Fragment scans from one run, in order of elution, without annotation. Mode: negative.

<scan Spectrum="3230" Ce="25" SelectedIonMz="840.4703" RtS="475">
<mz_values>88.888 93.027 96.958 154.159 301.216 495.145 542.213 543.219 556.472 628.149 762.958 767.438 782.109 840.471</mz_values>
<intensity_values>278 252 373 251 318 445 314 551 350 294 339 608 342 1000</intensity_values>
</scan>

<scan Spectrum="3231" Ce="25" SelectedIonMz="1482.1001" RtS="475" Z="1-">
<mz_values>241.217 288.268 288.293 377.212 545.294 703.690 740.547</mz_values>
<intensity_values>250 84 870 93 84 77 1000</intensity_values>
</scan>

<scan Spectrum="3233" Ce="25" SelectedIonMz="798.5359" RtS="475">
<mz_values>80.915 93.886 112.984 152.995 210.953 241.217 288.293 626.632 740.547</mz_values>
<intensity_values>166 54 558 86 70 333 1000 59 929</intensity_values>
</scan>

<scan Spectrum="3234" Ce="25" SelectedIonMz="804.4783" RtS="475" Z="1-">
<mz_values>88.018 112.984 255.232 259.891 301.218 452.279 736.488 766.809</mz_values>
<intensity_values>78 106 633 113 1000 127 542 104</intensity_values>
</scan>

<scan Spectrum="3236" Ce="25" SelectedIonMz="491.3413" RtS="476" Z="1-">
<mz_values>87.062 117.025 205.840 361.267 433.263 469.040</mz_values>
<intensity_values>77 70 70 67 1000 64</intensity_values>
</scan>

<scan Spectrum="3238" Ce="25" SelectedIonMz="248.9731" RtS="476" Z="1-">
<mz_values>112.984 248.973</mz_values>
<intensity_values>9 1000</intensity_values>
</scan>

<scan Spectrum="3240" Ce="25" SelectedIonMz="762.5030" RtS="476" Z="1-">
<mz_values>89.023 101.023 119.033 241.217 253.217 257.227 281.249 301.217 303.232 478.294 554.516 702.508 716.570 762.505</mz_values>
<intensity_values>127 110 103 111 199 247 686 1000 113 104 119 184 177 219</intensity_values>
</scan>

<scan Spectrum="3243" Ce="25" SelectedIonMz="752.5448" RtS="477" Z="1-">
<mz_values>79.079 89.911 105.084 241.216 716.566 752.542</mz_values>
<intensity_values>256 247 235 423 562 1000</intensity_values>
</scan>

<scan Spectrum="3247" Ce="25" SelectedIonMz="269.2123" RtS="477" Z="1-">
<mz_values>207.894 269.212</mz_values>
<intensity_values>88 1000</intensity_values>
</scan>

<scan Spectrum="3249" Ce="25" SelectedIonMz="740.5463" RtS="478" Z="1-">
<mz_values>152.995 171.005 241.217 288.293 377.209 469.257 740.546</mz_values>
<intensity_values>77 31 366 1000 37 46 502</intensity_values>
</scan>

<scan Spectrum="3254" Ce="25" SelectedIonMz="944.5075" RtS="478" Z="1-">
<mz_values>80.025 112.984 158.975 241.217 270.157 288.293 511.831 625.368 740.545 915.559</mz_values>
<intensity_values>64 184 89 266 72 644 76 87 1000 80</intensity_values>
</scan>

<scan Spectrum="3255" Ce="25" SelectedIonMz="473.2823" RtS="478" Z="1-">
<mz_values>84.860 97.475 128.595 154.778 230.027 278.426 305.476 473.282</mz_values>
<intensity_values>41 248 48 41 69 43 43 1000</intensity_values>
</scan>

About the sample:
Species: Homo sapiens
Instrument: Thermo Q Exactive Orbitrap
Medium: DMEM with 10% fetal bovine serum
Genotype: STBD1 knockdown (shSTBD1)
Strain: RCC4
Extract: methanol-chloroform lipid extraction
Method: negative ion mode
Material: renal cancer cells
Data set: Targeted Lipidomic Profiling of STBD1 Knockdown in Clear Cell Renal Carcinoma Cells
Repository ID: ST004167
